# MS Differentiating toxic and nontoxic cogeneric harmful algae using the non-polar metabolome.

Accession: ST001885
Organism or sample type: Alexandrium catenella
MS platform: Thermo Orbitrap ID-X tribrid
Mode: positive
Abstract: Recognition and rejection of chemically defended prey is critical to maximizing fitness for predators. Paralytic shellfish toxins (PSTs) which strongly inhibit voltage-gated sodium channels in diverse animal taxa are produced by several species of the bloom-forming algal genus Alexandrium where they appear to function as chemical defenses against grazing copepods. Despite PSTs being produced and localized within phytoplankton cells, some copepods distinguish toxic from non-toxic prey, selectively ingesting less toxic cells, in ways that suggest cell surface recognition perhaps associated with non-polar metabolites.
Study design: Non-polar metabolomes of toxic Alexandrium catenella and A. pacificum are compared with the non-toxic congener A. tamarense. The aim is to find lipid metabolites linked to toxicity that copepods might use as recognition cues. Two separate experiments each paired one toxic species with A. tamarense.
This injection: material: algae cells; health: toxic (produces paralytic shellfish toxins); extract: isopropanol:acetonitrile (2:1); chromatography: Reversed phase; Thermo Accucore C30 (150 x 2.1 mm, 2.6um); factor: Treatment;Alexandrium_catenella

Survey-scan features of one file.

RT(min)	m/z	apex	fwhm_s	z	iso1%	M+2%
3.25	578.499	3.9e6	3	1	42	-
3.25	762.588	9.4e5	3	-	-	-
3.25	865.322	7.6e5	3	-	-	-
3.25	866.311	5.8e5	2	-	-	-
3.25	856.559	5.1e5	3	-	-	-
3.25	218.277	4.1e5	2	-	-	-
3.26	728.567	2.4e6	4	1	49	-
3.26	788.604	1.9e6	4	-	-	-
3.26	627.531	6.9e5	6	-	-	-
3.26	377.284	5.9e5	3	-	-	-
3.27	1667.153	9.0e5	2	-	-	-
3.27	936.692	1.3e6	3	-	-	-
3.28	193.268	4.5e5	3	-	-	-
3.29	840.562	2.2e6	3	1	74	-
3.29	674.520	2.2e6	5	1	57	-
3.29	778.714	1.6e6	4	-	-	-
3.29	766.504	1.5e6	4	-	-	-
3.29	767.494	8.8e5	6	-	-	-
3.29	779.729	8.5e5	5	-	-	-
3.30	368.389	4.6e6	4	1	31	-
3.30	173.449	2.4e6	5	-	-	-
3.30	1930.421	1.6e6	3	2	140	-
3.30	1555.627	1.2e6	3	-	-	-
3.30	1556.131	9.8e5	3	-	-	-
3.30	1850.774	8.8e5	6	-	-	-
3.31	670.468	4.7e6	5	1	43	-
3.31	1425.006	2.8e6	4	1	89	56
3.31	173.448	2.5e6	6	-	-	-
3.31	844.630	2.3e6	4	-	-	-
3.31	1444.107	9.8e5	2	-	-	-
3.31	388.357	7.4e5	3	-	-	-
3.31	805.557	4.6e5	4	-	-	-
3.32	784.502	7.5e5	3	-	-	-
3.33	808.524	4.3e6	4	1	52	-
3.33	1566.119	2.6e6	5	1	115	66
3.33	845.633	2.0e6	3	-	-	-
3.33	616.515	1.6e6	4	-	-	-
3.33	791.542	6.6e5	4	-	-	-
3.33	1650.135	5.9e5	2	-	-	-
3.34	800.603	3.9e6	2	1	49	-
